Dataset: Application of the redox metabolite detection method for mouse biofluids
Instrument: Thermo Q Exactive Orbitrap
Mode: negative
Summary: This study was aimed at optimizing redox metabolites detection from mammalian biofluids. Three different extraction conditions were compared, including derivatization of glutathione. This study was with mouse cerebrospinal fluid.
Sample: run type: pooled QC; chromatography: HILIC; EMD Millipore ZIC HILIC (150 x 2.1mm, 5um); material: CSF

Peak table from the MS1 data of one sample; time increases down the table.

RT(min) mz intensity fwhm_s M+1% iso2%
6.11 141.018 4.7e4 12 - -
6.13 365.013 8.6e4 6 - -
6.13 394.925 8.6e4 14 - -
6.13 394.896 6.3e4 6 - -
6.13 226.998 2.8e5 24 - -
6.13 782.954 9.0e4 14 - -
6.13 505.005 8.1e4 11 - -
6.13 255.014 6.4e4 19 - -
6.13 582.976 5.8e4 9 - -
6.13 181.013 5.5e4 20 - -
6.13 503.198 5.1e4 15 - -
6.13 232.008 5.0e4 12 - -
6.13 395.047 4.6e4 6 - -
6.13 118.015 4.5e4 15 - -
6.13 394.910 4.5e4 9 - -
6.13 531.229 3.8e4 20 - -
6.13 257.998 3.8e4 6 - -
6.15 579.005 7.7e4 9 21 -
6.16 321.003 4.7e5 9 17 8
6.16 124.000 4.1e5 12 - -
6.16 121.030 3.8e5 23 - -
6.16 87.009 3.2e5 11 - -
6.16 165.998 3.1e5 11 - -
6.16 386.976 2.5e5 9 19 11
6.16 163.026 2.2e5 23 - -
6.16 167.006 1.5e5 12 - -
6.16 355.055 1.2e5 12 - -
6.16 774.970 1.1e5 6 - -
6.16 752.982 6.6e4 4 - -
6.16 373.025 6.5e4 18 - -
6.16 363.040 4.6e4 11 - -
6.16 760.973 4.6e4 14 - -
6.16 248.023 4.6e4 8 - -
6.16 152.036 4.1e4 36 - -
6.18 378.991 4.1e5 6 19 -
6.18 291.011 2.8e5 6 22 -
6.18 394.933 1.6e5 12 - -
6.18 531.948 8.1e4 4 - -
6.18 307.005 6.1e4 9 - -
6.18 230.012 6.7e5 9 12 -
6.18 241.022 2.7e5 9 17 10
6.18 150.003 2.1e5 12 - -
6.18 244.009 2.1e5 5 - -
6.18 115.040 1.8e5 276 - -
6.18 142.016 1.8e5 8 - -
6.18 121.000 1.7e5 12 - -
6.18 197.032 1.4e5 11 - -
6.18 395.010 1.1e5 9 - -
6.18 277.946 8.8e4 4 - -
6.18 302.054 8.3e4 5 - -
6.18 557.023 6.4e4 8 - -
6.18 116.080 5.5e4 29 - -
6.18 571.021 5.3e4 5 - -
6.18 201.115 4.8e4 9 - -
6.18 337.044 4.4e4 11 - -
6.18 351.961 4.3e4 17 - -
6.18 113.025 3.9e4 9 - -
6.18 223.136 3.9e4 9 - -
6.20 350.996 8.1e4 6 - -
6.21 135.031 4.0e5 9 - -
6.21 130.023 3.8e5 14 - -
6.21 102.020 3.7e5 15 - -
6.21 189.005 1.4e5 29 - -
6.21 320.065 1.3e5 6 - -
6.21 353.011 1.3e5 7 12 -
6.21 140.000 8.4e4 6 - -
6.21 207.052 7.9e4 8 - -
6.21 327.039 7.4e4 7 - -
6.21 153.068 5.5e4 17 - -
6.21 137.025 4.8e4 36 - -
6.21 291.038 4.7e4 15 - -
6.21 183.104 4.1e4 14 - -
6.21 273.075 3.8e4 9 - -
6.21 109.041 3.7e4 8 - -
6.23 269.080 4.1e5 7 12 -
6.23 401.060 1.5e5 19 14 -
6.23 381.034 6.5e4 21 - -
6.23 257.032 4.9e4 9 - -
6.23 353.977 4.1e4 9 - -
6.23 91.023 6.5e5 6 - -
6.23 145.015 6.4e5 21 - -
6.23 364.055 1.4e5 24 21 -
6.23 369.010 1.2e5 21 - -
6.23 203.021 1.0e5 9 - -
6.23 321.049 8.8e4 23 - -
6.23 325.020 6.2e4 22 - -
6.23 219.016 6.1e4 6 - -
6.23 72.993 5.8e4 47 - -
6.23 151.052 5.1e4 15 - -
6.23 122.025 4.7e4 8 - -
6.23 275.042 3.8e4 20 - -
6.23 155.072 3.7e4 17 - -
6.26 126.906 5.5e5 8 - -
6.26 87.009 4.6e5 11 - -
6.26 127.004 4.2e5 6 - -
6.26 124.989 3.5e5 6 - -
6.26 83.014 3.0e5 26 - -
6.26 318.934 2.1e5 5 - -
6.26 203.084 1.7e5 11 - -
6.26 194.992 1.6e5 48 - -
6.26 148.045 1.2e5 11 - -
6.26 88.988 1.0e5 59 - -
6.26 387.823 9.9e4 8 - -
6.26 133.015 9.8e4 24 - -
6.26 216.016 9.1e4 33 - -
6.26 215.839 8.3e4 8 - -
6.26 457.177 8.0e4 18 - -
6.26 387.020 7.9e4 54 - -
6.26 298.945 7.7e4 3 - -
6.26 116.036 7.0e4 56 - -
6.26 390.052 6.4e4 26 - -
6.26 336.059 6.2e4 11 - -
6.26 118.015 6.1e4 24 - -
6.26 408.061 5.4e4 4 - -
6.26 191.030 5.2e4 9 - -
6.26 389.821 5.0e4 6 - -
6.26 316.741 4.9e4 8 - -
6.26 281.017 4.7e4 7 - -
6.26 217.837 3.7e4 6 - -
6.28 391.036 5.8e5 23 16 -
6.28 586.996 4.4e5 3 24 7
6.28 260.994 4.1e5 3 15 -
6.28 276.989 2.2e5 3 - -
6.28 273.977 1.8e5 3 25 -
6.28 409.046 1.2e5 4 24 -
6.28 415.011 9.8e4 3 - -
6.28 381.972 9.6e4 8 - -
6.28 365.977 6.1e4 3 - -
6.28 277.945 5.4e4 3 - -
6.28 661.125 4.4e4 3 - -
6.28 408.049 4.3e4 4 - -
6.28 350.977 6.6e5 3 14 -
6.28 178.993 5.0e5 6 - -
6.28 321.987 2.6e5 3 - -
6.28 275.981 2.6e5 3 - -
6.28 154.058 2.3e5 11 - -
6.28 175.026 2.3e5 38 - -
6.28 303.976 2.1e5 3 - -
6.28 362.995 2.1e5 3 - -
6.28 390.039 1.9e5 18 - -
6.28 196.980 1.9e5 5 - -
6.28 155.993 1.8e5 9 - -
6.28 275.014 1.8e5 5 - -
6.28 144.031 1.7e5 15 - -
6.28 187.074 1.5e5 14 - -
6.28 398.959 1.3e5 5 21 -
6.28 126.020 1.2e5 12 - -
6.28 184.962 1.2e5 5 - -
6.28 223.030 1.1e5 17 - -
6.28 277.997 1.1e5 3 - -
6.28 228.014 1.1e5 5 - -
6.28 222.983 9.7e4 5 - -
6.28 261.982 9.7e4 3 - -
6.28 531.946 9.0e4 3 - -
6.28 131.024 7.6e4 29 - -
6.28 112.013 7.5e4 44 - -
6.28 133.945 6.5e4 77 - -
6.28 172.143 6.2e4 51 - -
6.28 227.006 6.1e4 3 - -
6.28 273.026 6.0e4 9 - -
6.28 309.176 5.6e4 10 - -
6.28 232.975 5.3e4 5 - -
6.28 281.030 5.0e4 14 - -
6.28 224.084 4.9e4 8 - -
6.28 418.944 4.8e4 5 - -
6.28 225.187 4.8e4 9 - -
6.28 149.010 4.7e4 48 - -
6.28 116.984 4.6e4 14 - -
6.28 141.093 4.5e4 98 - -
6.28 239.203 4.3e4 24 - -
6.31 76.970 2.2e5 12 - -
6.31 166.055 1.3e5 12 - -
6.31 146.026 5.6e4 48 - -
6.31 251.019 4.4e4 20 - -
6.31 170.029 3.8e4 11 - -
6.31 100.005 3.7e4 30 - -
6.33 127.004 5.3e5 6 6 -
6.33 101.025 4.4e5 21 - -
6.33 126.988 3.9e5 6 - -
6.33 121.030 3.8e5 9 10 -
6.35 277.002 7.8e4 11 - -
6.36 379.055 5.0e5 12 16 -
6.36 593.963 1.8e5 14 24 -
6.36 196.985 1.2e5 164 - -
6.36 126.996 9.6e4 11 - -
6.36 335.031 9.0e4 8 - -
6.36 125.992 7.7e4 11 - -
6.36 114.020 5.9e4 33 - -
6.36 143.036 5.5e4 14 - -
6.36 274.483 5.4e4 15 - -
6.36 320.992 5.4e4 12 - -
6.36 315.005 5.4e4 9 - -
6.36 455.971 5.3e4 12 - -
6.36 339.036 4.8e4 9 - -
6.36 130.999 4.5e4 69 - -
6.36 141.020 3.9e4 14 - -
6.38 426.941 5.9e5 4 - -
6.38 416.951 2.2e5 5 - -
6.38 586.998 2.1e5 4 - -
6.38 350.978 2.0e5 4 16 -
6.38 260.995 2.0e5 3 - -
6.38 276.990 1.4e5 3 - -
6.38 321.988 8.0e4 3 - -
6.38 273.978 7.6e4 4 - -
6.38 261.982 5.3e4 3 - -
6.38 542.950 4.8e4 6 - -
6.38 296.478 4.6e4 15 - -
6.38 229.988 4.2e5 5 - -
6.38 186.018 3.7e5 14 - -
6.38 124.997 2.8e5 6 - -
6.38 125.995 2.0e5 12 - -
6.38 159.031 1.6e5 14 - -
6.38 129.025 1.5e5 6 - -
6.38 80.965 1.3e5 47 - -
6.38 272.974 1.3e5 8 - -
6.38 106.981 8.3e4 11 - -
6.38 133.088 8.0e4 15 - -
6.38 303.977 7.7e4 3 - -
6.38 383.027 7.7e4 14 32 -
6.38 148.987 7.1e4 14 - -
6.38 157.015 6.5e4 21 - -
6.38 79.958 5.5e4 11 - -
6.38 564.933 5.3e4 5 - -
6.38 108.005 4.9e4 14 - -
6.38 531.948 4.8e4 5 - -
6.38 135.046 4.5e4 21 - -
6.38 149.098 4.2e4 6 - -
6.38 146.974 4.1e4 9 - -
6.38 180.977 3.8e4 8 - -
6.38 117.056 3.7e4 9 - -
6.40 361.044 1.2e5 13 - -
6.41 172.026 5.4e5 14 - -
6.41 339.003 6.9e4 11 - -
6.41 200.020 6.3e4 12 - -
6.41 213.983 6.1e4 18 - -
6.41 171.067 5.7e4 110 - -
6.41 335.008 5.6e4 9 - -
6.41 145.124 5.0e4 101 - -
6.41 401.037 4.4e4 9 - -
6.41 109.041 3.7e4 44 - -
6.43 119.036 2.3e5 20 - -
6.43 146.047 1.0e5 18 - -
6.43 137.036 7.9e4 33 - -
6.43 98.002 4.2e4 8 - -
6.45 518.966 5.2e4 17 - -
6.46 298.945 1.0e5 3 - -
6.46 235.123 5.9e4 4 - -
6.46 340.206 5.9e4 11 - -
6.46 116.935 4.3e4 14 - -
6.46 173.083 3.8e4 8 - -
6.46 542.949 3.7e4 4 - -
6.48 260.994 6.1e5 3 9 -
6.48 364.993 4.2e5 3 11 -
6.48 586.996 3.9e5 3 22 -
6.48 416.950 3.3e5 3 19 -
6.48 321.987 3.0e5 3 - -
6.48 276.989 2.8e5 3 - -
6.48 303.976 2.3e5 3 - -
6.48 362.995 2.3e5 3 16 -
6.48 273.978 2.1e5 3 14 -
6.48 409.046 1.9e5 3 - -
6.48 275.015 1.7e5 3 - -
6.48 261.982 1.4e5 3 - -
6.48 531.946 1.2e5 3 - -
6.48 398.959 1.2e5 3 - -
6.48 277.998 1.1e5 3 - -
6.48 365.977 8.6e4 3 - -
6.48 232.975 6.6e4 6 - -
6.48 415.011 6.2e4 4 - -
6.48 608.978 5.8e4 5 - -
6.48 410.961 5.7e4 3 - -
6.48 277.945 5.1e4 3 - -
6.48 381.972 5.0e4 3 - -
6.48 408.061 4.5e4 4 - -
6.48 178.993 4.0e5 6 - -
6.48 275.981 3.8e5 3 - -
6.48 122.992 3.4e5 6 - -
6.48 110.992 3.3e5 6 - -
6.48 138.020 3.1e5 56 - -
6.48 155.994 2.2e5 6 - -
6.48 148.995 2.0e5 6 - -
6.48 184.962 1.4e5 6 - -
6.48 193.009 1.3e5 6 - -
6.48 228.014 1.2e5 3 - -
6.48 231.991 1.1e5 3 - -
6.48 343.969 7.5e4 3 - -
6.48 90.010 6.9e4 15 - -
6.48 107.992 6.8e4 12 - -
6.48 227.006 5.7e4 3 - -
6.48 185.010 5.1e4 29 - -
6.48 372.959 4.6e4 3 - -
6.48 292.966 4.1e4 3 - -
6.48 269.214 4.1e4 3 - -
6.48 255.020 3.8e4 14 - -
6.51 189.042 1.1e5 14 - -
6.51 396.973 1.1e5 3 - -
6.51 152.036 3.8e4 81 - -
6.53 161.010 3.5e5 15 - -
6.56 353.039 8.1e4 12 - -
6.56 242.079 6.9e4 19 - -
6.58 95.981 1.4e5 36 - -
6.60 409.044 5.9e4 5 12 -
6.60 608.976 5.4e4 5 - -
6.61 229.987 6.3e5 3 - -
6.61 426.938 6.2e5 3 18 14
6.61 391.034 5.3e5 17 14 4
6.61 586.994 4.2e5 3 27 6
6.61 350.976 2.9e5 3 19 -
6.61 260.993 2.7e5 3 16 -
6.61 76.970 2.5e5 20 - -
6.61 416.948 2.4e5 3 10 -
6.61 276.988 1.8e5 3 - -
6.61 275.980 1.5e5 3 - -
6.61 321.986 1.3e5 3 - -
6.61 273.977 1.2e5 3 - -
6.61 303.975 1.2e5 3 - -
6.61 298.944 1.1e5 3 - -
6.61 275.014 1.0e5 4 - -
6.61 520.964 9.2e4 3 - -
6.61 531.944 7.4e4 3 - -
6.61 193.008 6.2e4 6 - -
6.61 277.996 6.1e4 3 - -
6.61 398.957 5.9e4 3 - -
6.61 231.983 5.4e4 2 - -
6.61 184.962 5.2e4 6 - -
6.61 365.976 4.8e4 2 - -
6.61 261.981 4.7e4 3 - -
6.61 136.041 4.5e4 47 - -
6.61 228.013 4.5e4 7 - -
6.61 293.998 4.4e4 18 - -
6.61 207.052 4.4e4 14 - -
6.61 231.990 4.3e4 2 - -
6.61 456.941 4.3e4 5 - -
6.61 343.968 4.1e4 3 - -
6.61 415.010 3.9e4 3 - -
6.61 294.181 3.8e4 12 - -
6.63 221.067 1.7e5 14 - -
6.63 135.946 5.6e4 93 - -
6.66 191.029 5.4e4 9 - -
6.68 85.030 4.9e5 20 - -
6.68 294.994 1.8e5 21 - -
6.68 243.063 1.5e5 21 - -
6.68 105.936 4.6e4 42 - -
6.70 278.013 5.3e4 19 - -
6.71 390.038 1.2e5 16 - -
6.71 96.978 9.7e4 51 - -
6.71 372.972 7.8e4 11 - -
6.71 281.028 4.1e4 18 - -
6.73 383.048 6.7e5 21 17 4
6.73 322.004 1.1e5 22 17 -
6.73 213.002 1.3e5 26 - -
6.73 151.002 4.9e4 56 - -
6.75 405.030 2.0e5 16 18 -
6.76 252.995 6.0e4 26 - -
6.76 348.980 5.3e4 14 - -
6.78 343.029 7.1e4 25 - -
6.78 93.019 3.8e4 8 - -
6.81 790.943 5.1e5 6 - -
6.81 333.019 4.4e5 16 15 -
6.81 426.938 3.6e5 4 21 13
6.81 229.987 2.6e5 4 - -
6.81 289.029 2.0e5 16 15 -
6.81 275.998 1.5e5 23 - -
6.81 350.976 1.5e5 4 18 -
6.81 260.993 1.3e5 4 - -
6.81 155.000 1.0e5 9 - -
6.81 228.997 9.8e4 18 - -
6.81 319.988 8.7e4 21 - -
6.81 275.980 5.9e4 4 - -
6.81 321.985 5.7e4 4 - -
6.81 273.976 5.1e4 4 24 -
6.81 409.044 5.0e4 4 - -
6.81 365.976 4.7e4 3 - -
6.81 303.975 4.3e4 5 - -
6.81 531.944 4.3e4 3 - -
6.81 398.957 3.7e4 5 - -
6.81 343.968 3.7e4 5 - -
6.83 586.994 3.0e5 4 24 8
6.83 416.948 1.5e5 3 - -
6.83 276.988 6.3e4 4 - -
6.83 115.004 2.7e5 20 - -
6.83 76.970 2.5e5 23 - -
6.83 151.026 9.6e4 15 - -
6.83 170.029 4.1e4 50 - -
6.86 242.029 2.3e5 15 18 -
6.88 166.055 1.7e5 89 - -
6.88 215.068 1.0e5 14 - -
6.88 304.068 5.2e4 18 - -
6.88 93.019 5.0e4 8 - -
6.93 426.938 2.3e5 5 - -
6.93 586.994 2.3e5 3 - -
6.93 260.993 1.3e5 3 - -
6.93 416.948 1.3e5 3 - -
6.93 308.981 9.3e4 3 - -
6.93 350.976 7.3e4 3 - -
6.93 276.988 4.7e4 5 - -
6.93 362.994 4.5e4 5 - -
6.93 321.985 4.3e4 5 - -
6.93 135.030 3.3e5 17 - -
6.93 168.083 1.3e5 164 - -
